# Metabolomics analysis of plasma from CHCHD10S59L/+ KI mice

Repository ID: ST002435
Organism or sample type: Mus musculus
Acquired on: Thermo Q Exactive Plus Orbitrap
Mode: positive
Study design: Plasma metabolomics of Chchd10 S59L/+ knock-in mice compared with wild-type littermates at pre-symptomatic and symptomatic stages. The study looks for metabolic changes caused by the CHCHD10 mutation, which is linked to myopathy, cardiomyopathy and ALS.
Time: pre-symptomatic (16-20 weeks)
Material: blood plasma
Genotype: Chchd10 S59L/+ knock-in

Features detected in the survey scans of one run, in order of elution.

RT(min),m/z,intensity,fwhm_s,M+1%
1.39,351.265,2.9e6,3,29
1.39,426.322,2.6e6,2,34
1.39,189.112,1.9e6,3,-
1.39,769.061,1.8e6,2,-
1.39,724.534,1.8e6,3,69
1.39,110.097,1.6e6,7,-
1.39,516.300,1.6e6,2,-
1.39,601.441,1.5e6,2,-
1.39,482.295,1.3e6,3,-
1.39,790.572,1.2e6,2,76
1.39,410.267,1.2e6,2,-
1.39,804.589,1.1e6,3,-
1.39,247.206,9.9e5,2,-
1.39,652.475,9.5e5,3,-
1.39,83.050,9.4e5,3,-
1.39,245.191,8.9e5,2,-
1.39,517.332,8.8e5,2,-
1.39,716.554,8.8e5,3,-
1.39,379.260,8.6e5,2,-
1.39,264.233,8.5e5,3,-
1.39,435.359,8.4e5,3,-
1.39,108.081,7.5e5,4,-
1.39,102.092,6.7e5,7,-
1.39,238.144,6.6e5,5,-
1.39,383.303,6.4e5,9,-
1.39,245.060,5.9e5,3,-
1.39,811.595,5.3e5,2,-
1.39,295.239,2.6e6,3,-
1.39,367.260,2.6e6,2,-
1.39,644.498,1.6e6,2,31
1.39,259.170,1.2e6,2,-
1.39,740.040,1.1e6,3,-
1.39,595.773,1.1e6,3,73
1.39,658.511,9.6e5,2,-
1.39,238.063,8.8e5,5,-
1.39,644.474,7.8e5,3,110
1.39,769.563,7.5e5,1,-
1.39,625.459,7.4e5,3,-
1.39,625.521,7.3e5,2,-
1.39,776.570,7.2e5,3,-
1.39,161.096,7.2e5,9,-
1.39,615.959,7.2e5,2,-
1.39,819.593,7.1e5,3,-
1.39,683.501,5.7e5,2,-
1.39,379.297,5.6e5,3,-
1.40,294.207,3.4e6,3,-
1.40,400.153,2.7e6,3,23
1.40,322.202,2.1e6,4,-
1.40,630.463,2.0e6,2,42
1.40,223.052,1.9e6,2,-
1.40,276.196,1.7e6,2,-
1.40,695.513,1.7e6,2,-
1.40,718.028,1.6e6,3,-
1.40,599.504,1.3e6,2,-
1.40,610.449,1.2e6,3,-
1.40,681.496,1.1e6,3,-
1.40,711.019,1.0e6,3,-
1.40,600.445,9.3e5,1,-
1.40,277.181,9.1e5,3,-
1.40,608.449,8.2e5,3,-
1.40,363.205,8.0e5,3,-
1.40,319.202,7.5e5,3,-
1.40,571.754,6.9e5,3,-
1.40,157.106,1.1e6,8,-
1.40,603.536,9.2e5,2,-
1.40,557.079,9.0e5,3,137
1.40,278.212,8.4e5,3,-
1.40,250.217,7.3e5,2,-
1.40,227.176,6.8e5,5,-
1.40,228.196,5.2e5,10,-
1.41,60.045,8.3e5,26,-
1.41,397.271,1.5e6,3,35
1.41,127.076,1.0e6,3,-
1.41,295.211,8.4e5,3,-
1.41,464.350,7.2e5,8,-
1.41,369.287,5.0e5,3,-
1.41,343.260,2.8e6,3,18
1.41,211.114,1.2e6,5,-
1.41,103.055,1.1e6,7,-
1.41,310.202,9.3e5,5,-
1.41,299.234,8.9e5,3,-
1.41,323.207,8.2e5,7,-
1.41,292.192,7.6e5,3,-
1.41,188.071,6.1e5,9,-
1.41,468.380,5.8e5,3,-
1.41,130.025,5.3e5,6,-
1.42,361.211,1.4e6,7,-
1.42,221.111,5.1e5,3,-
1.42,333.216,2.3e6,5,17
1.42,815.578,1.6e6,3,65
1.42,315.192,9.9e5,10,-
1.42,258.098,4.9e5,6,-
1.43,233.186,2.1e6,5,11
1.43,247.108,1.5e6,7,-
1.43,139.076,3.3e6,10,-
1.43,128.107,2.6e6,8,10
1.43,167.107,1.6e6,5,-
1.43,349.211,1.3e6,5,-
1.43,338.245,1.0e6,3,-
1.43,813.526,6.4e5,2,57
1.43,201.102,4.8e5,5,-
1.44,283.130,1.1e6,6,-
1.44,138.092,9.6e5,7,-
1.44,331.130,6.3e5,7,-
1.44,532.332,6.2e5,2,51
1.44,131.050,1.7e6,5,11
1.44,196.095,6.2e5,5,-
1.44,206.082,6.1e5,4,-
1.44,193.144,5.3e5,4,-
1.45,616.179,3.0e6,5,-
1.45,144.102,1.8e6,6,-
1.45,298.222,1.3e6,7,-
1.45,295.109,6.5e5,12,-
1.45,803.301,5.8e5,3,47
1.45,759.516,2.8e6,5,60
1.45,232.155,6.1e5,7,-
1.45,86.097,5.8e5,5,-
1.45,147.052,5.6e5,6,-
1.46,130.066,6.5e5,8,-
1.46,209.075,5.7e5,10,-
1.46,617.182,1.4e6,5,26
1.46,192.048,7.3e5,10,-
1.47,265.165,1.2e6,7,18
1.47,125.060,9.7e5,7,-
1.47,233.093,6.8e5,9,-
1.47,88.076,1.2e6,34,-
1.48,297.145,1.3e6,6,-
1.48,745.500,7.1e5,7,-
1.48,295.203,6.8e5,7,-
1.48,454.365,7.6e5,5,31
1.49,379.222,4.9e5,6,-
1.49,329.244,2.5e6,13,22
1.49,162.055,6.7e5,5,-
1.50,254.058,8.7e5,6,-
1.50,209.093,8.4e5,5,-
1.51,222.069,2.4e6,3,12
1.51,363.226,1.8e6,7,19
1.51,208.097,1.1e6,8,-
1.51,205.042,1.1e6,3,-
1.51,76.040,9.7e5,9,-
1.51,305.223,9.0e5,4,-
1.51,306.207,2.1e6,12,19
1.51,194.082,1.7e6,5,-
1.51,142.087,1.6e6,9,-
1.51,158.154,4.8e5,7,-
1.52,261.124,1.4e6,9,19
1.52,289.181,6.7e5,12,-
1.53,251.103,2.9e6,6,17
1.53,74.097,1.3e6,33,-
1.53,237.087,5.1e5,4,-
1.53,120.081,1.6e6,6,-
1.53,196.061,1.1e6,4,-
1.53,166.087,1.0e6,12,-
1.53,131.071,5.5e5,6,-
1.53,301.213,2.3e6,11,-
1.53,347.125,1.8e6,13,-
1.53,207.123,6.6e5,4,-
1.53,239.103,5.5e5,5,-
1.53,389.138,4.9e5,7,-
1.54,370.307,2.4e6,11,-
1.55,356.292,1.3e6,12,-
1.55,172.097,9.7e5,8,-
1.55,195.077,8.7e5,3,-
1.55,224.090,5.3e5,6,-
1.56,169.978,9.7e5,4,-
1.56,379.216,7.9e5,3,-
1.56,128.951,7.4e5,3,-
1.56,233.983,4.9e5,3,-
1.56,100.076,2.0e6,8,-
1.56,113.964,7.3e5,4,-
1.57,160.097,2.4e6,7,8
1.57,90.056,5.2e5,6,-
1.57,260.150,1.0e6,10,-
1.57,242.100,9.0e5,5,-
1.57,325.223,5.8e5,4,-
1.58,181.061,9.4e5,4,-
1.58,146.118,1.3e6,8,-
1.59,207.058,6.2e5,16,-
1.60,372.287,8.5e5,7,-
1.60,384.287,6.4e5,6,-
1.60,283.202,6.1e5,13,-
1.60,97.040,5.5e5,8,-
1.60,402.297,5.2e5,4,-
1.61,184.134,2.4e6,9,12
1.61,224.084,1.3e6,18,-
1.61,386.302,1.2e6,9,24
1.61,240.160,9.9e5,5,-
1.61,309.192,7.6e5,6,-
1.61,156.139,7.2e5,9,-
1.61,83.050,7.2e5,5,-
1.61,267.135,6.8e5,5,-
1.61,247.166,6.4e5,5,-
1.61,313.213,1.6e6,13,-
1.61,301.177,1.2e6,10,-
1.61,251.149,9.3e5,5,-
1.61,255.171,5.8e5,7,-
1.61,325.213,3.1e6,15,27
1.61,335.197,2.4e6,6,24
1.61,167.071,2.1e6,8,-
1.61,207.102,8.6e5,5,-
1.61,138.128,6.2e5,6,-
1.61,494.360,5.9e5,12,-
1.62,337.213,1.6e6,6,-
1.62,161.096,9.3e5,5,-
1.62,120.045,9.1e5,3,-
1.62,189.091,7.4e5,4,-
1.62,270.171,6.2e5,7,-
1.62,127.051,2.2e6,3,-
1.62,86.061,1.5e6,14,-
1.62,239.140,1.2e6,7,-
1.62,225.113,9.4e5,5,-
1.62,225.160,7.8e5,10,-
1.62,215.176,7.4e5,6,-
1.62,252.160,6.4e5,5,-
1.62,219.077,6.2e5,4,27
1.62,333.148,5.4e5,3,-
1.63,224.129,2.0e6,5,-
1.63,174.055,1.4e6,6,-
1.63,247.108,1.4e6,6,18
1.63,321.218,1.2e6,9,21
1.63,343.224,9.2e5,12,-
1.63,200.128,8.0e5,18,-
1.63,225.087,7.9e5,3,-
1.63,340.213,7.2e5,8,-
1.63,240.124,6.6e5,11,-
1.63,267.098,6.6e5,3,-
1.63,254.103,6.5e5,4,-
1.63,81.034,5.7e5,4,-
1.63,200.092,5.6e5,6,-
1.63,309.182,5.6e5,9,-
1.63,117.055,5.4e5,5,-
1.63,198.113,5.3e5,6,-
1.63,137.046,2.3e6,7,-
1.63,251.078,8.4e5,7,-
1.63,311.197,7.0e5,8,-
1.63,149.101,6.2e5,26,-
1.64,135.081,1.8e6,8,-
1.64,136.076,6.8e5,6,-
1.64,250.094,3.2e6,7,-
1.64,175.087,1.7e6,9,-
1.64,436.161,1.1e6,6,24
1.64,258.134,5.5e5,5,-
1.65,170.082,1.1e6,6,-
1.65,223.027,1.0e6,5,-
1.65,120.012,9.2e5,1,-
1.65,147.056,4.9e5,12,-
1.65,131.090,5.1e5,31,-
1.66,245.077,1.4e6,6,-
1.66,150.059,5.4e5,4,-
1.66,287.161,7.0e5,9,-
1.67,218.139,2.8e6,7,11
1.67,192.069,1.2e6,5,-
1.67,210.113,2.9e6,5,13
1.67,147.081,8.6e5,6,-
1.67,147.077,8.3e5,6,-
1.67,211.097,6.7e5,5,-
1.67,356.227,5.7e5,9,-
1.67,225.124,5.1e5,7,-
1.68,204.124,1.9e6,7,11
1.68,129.066,1.7e6,5,-
1.68,175.076,8.5e5,5,-
1.68,208.064,8.1e5,4,-
1.68,351.192,7.3e5,6,26
1.68,193.086,6.1e5,6,-
1.68,136.062,5.8e5,8,-
1.68,180.102,5.1e5,5,-
1.69,71.050,5.1e5,4,-
1.69,355.224,2.7e6,9,-
1.69,298.098,2.0e6,6,13
1.69,327.382,1.9e6,8,-
1.69,244.155,8.7e5,8,-
1.69,132.066,7.6e5,6,-
1.69,114.055,1.5e6,5,-
1.69,165.091,9.9e5,6,-
1.69,147.085,6.2e5,6,-
1.69,130.050,5.8e5,9,-
1.69,194.049,5.8e5,4,-
1.70,199.181,8.1e5,7,-
1.71,259.108,2.3e6,6,-
1.71,246.134,1.6e6,11,-
1.71,102.056,4.8e5,9,-
1.72,216.124,5.8e5,11,-
1.73,123.081,3.1e6,6,-
1.73,151.076,2.4e6,6,-
1.73,187.145,1.6e6,6,12
1.73,105.071,1.5e6,7,-
1.73,168.102,2.8e6,7,10
1.73,134.064,4.8e5,4,-
1.74,116.046,3.5e6,7,-
1.75,97.065,2.8e6,6,7
1.76,157.086,1.3e6,6,11
1.76,273.182,5.0e5,5,-
1.76,151.097,2.5e6,5,7
1.77,89.060,5.4e5,10,-
1.77,140.107,5.2e5,13,-
1.78,247.093,5.0e5,6,-
1.79,279.135,7.1e5,5,-
1.80,273.145,1.5e6,6,-
1.80,162.076,2.9e6,5,-
1.80,144.066,2.9e6,6,7
1.80,266.114,1.2e6,4,13
1.80,126.055,1.0e6,5,-
1.80,210.161,8.2e5,1,-
1.80,183.077,5.6e5,8,-
1.83,104.108,6.8e5,2,-
1.84,151.006,5.5e5,2,-
1.84,73.040,5.1e5,5,-
1.85,240.079,3.2e6,6,12
1.86,93.045,9.5e5,5,9
1.86,332.332,9.1e5,3,26
1.86,223.053,4.9e5,5,-
1.87,220.097,1.9e6,6,12
1.87,150.128,5.7e5,29,-
1.87,62.038,6.6e5,1,-
1.88,286.177,7.8e5,10,-
1.89,102.067,9.6e5,2,-
1.89,320.138,7.3e5,9,16
1.89,230.139,6.8e5,5,14
1.90,104.108,4.8e5,2,-
1.91,62.044,1.8e6,6,-
1.91,62.038,1.2e6,5,-
1.91,173.067,1.2e6,8,-
1.91,130.062,8.1e5,7,-
1.91,102.067,1.2e6,4,-
1.92,415.243,4.8e5,5,-
1.93,259.166,1.1e6,5,-
1.93,138.055,4.8e5,9,-
1.94,471.269,9.2e5,4,27
1.94,172.097,2.2e6,5,11
1.96,417.258,7.1e5,3,-
1.96,255.098,6.6e5,5,15
1.97,377.227,1.1e6,3,24
1.97,236.092,7.9e5,5,14
1.97,347.216,5.0e5,3,-
1.99,245.077,1.9e6,10,12
1.99,220.089,9.7e5,4,20
1.99,179.045,5.3e5,10,-
2.00,344.215,1.6e6,3,23
2.00,378.164,1.0e6,3,24
2.00,258.280,6.1e5,3,16
2.00,155.045,7.3e5,10,-
2.01,85.029,8.6e5,8,-
2.01,145.050,6.7e5,9,-
2.01,97.029,6.4e5,9,-
2.02,417.222,1.7e6,3,26
2.02,391.206,7.1e5,3,24
2.02,368.426,6.4e5,3,31
2.02,431.238,3.0e6,3,26
2.02,443.235,5.8e5,3,35
2.03,212.113,6.3e5,8,-
2.05,325.249,2.6e6,1,22
2.05,336.054,2.2e6,18,-
2.05,296.259,2.1e6,1,19
2.05,142.123,2.0e6,1,7
2.05,188.128,1.9e6,1,-
2.05,342.045,1.5e6,17,-
2.05,280.264,1.2e6,1,-
2.05,124.112,1.2e6,1,-
2.05,153.091,7.7e5,1,-
2.05,395.049,7.2e5,10,-
2.05,125.097,6.2e5,2,-
2.05,107.086,5.9e5,1,-
2.05,485.290,5.5e5,1,-
2.05,311.234,5.2e5,1,-
2.05,104.108,4.9e5,1,-
2.05,340.048,3.4e6,17,-
2.05,177.044,2.0e6,12,-
2.05,179.041,1.8e6,10,-
2.05,442.061,1.2e6,17,-
2.05,389.057,5.3e5,17,-
2.06,363.211,1.7e6,3,25
2.06,285.048,1.6e6,10,-
2.06,139.039,1.1e6,6,7
2.06,121.029,6.5e5,5,-
2.06,516.363,8.1e5,6,44
2.06,230.248,6.4e5,3,21
2.06,395.401,5.6e5,2,-
2.06,444.058,3.5e6,17,-
2.06,499.058,2.7e6,11,-
2.06,711.072,2.3e6,17,15
2.06,501.055,2.2e6,16,-
2.06,497.061,2.0e6,16,-
2.06,391.054,1.3e6,12,-
2.06,393.052,1.2e6,17,-
2.06,709.075,1.2e6,17,-
2.06,287.045,1.0e6,10,-
2.06,503.052,1.0e6,10,-
2.06,450.049,9.2e5,17,-
2.06,283.051,8.8e5,11,-
2.06,495.064,7.5e5,10,-
2.06,554.058,4.8e5,8,54
2.07,713.070,3.0e6,16,14
2.07,448.052,2.5e6,16,-
2.07,403.206,1.4e6,3,21
2.07,717.064,1.4e6,11,8
2.07,392.201,7.1e5,3,-
2.07,181.038,6.9e5,10,-
2.07,552.061,5.1e5,10,-
2.07,124.112,9.3e5,1,-
2.07,296.259,8.5e5,1,-
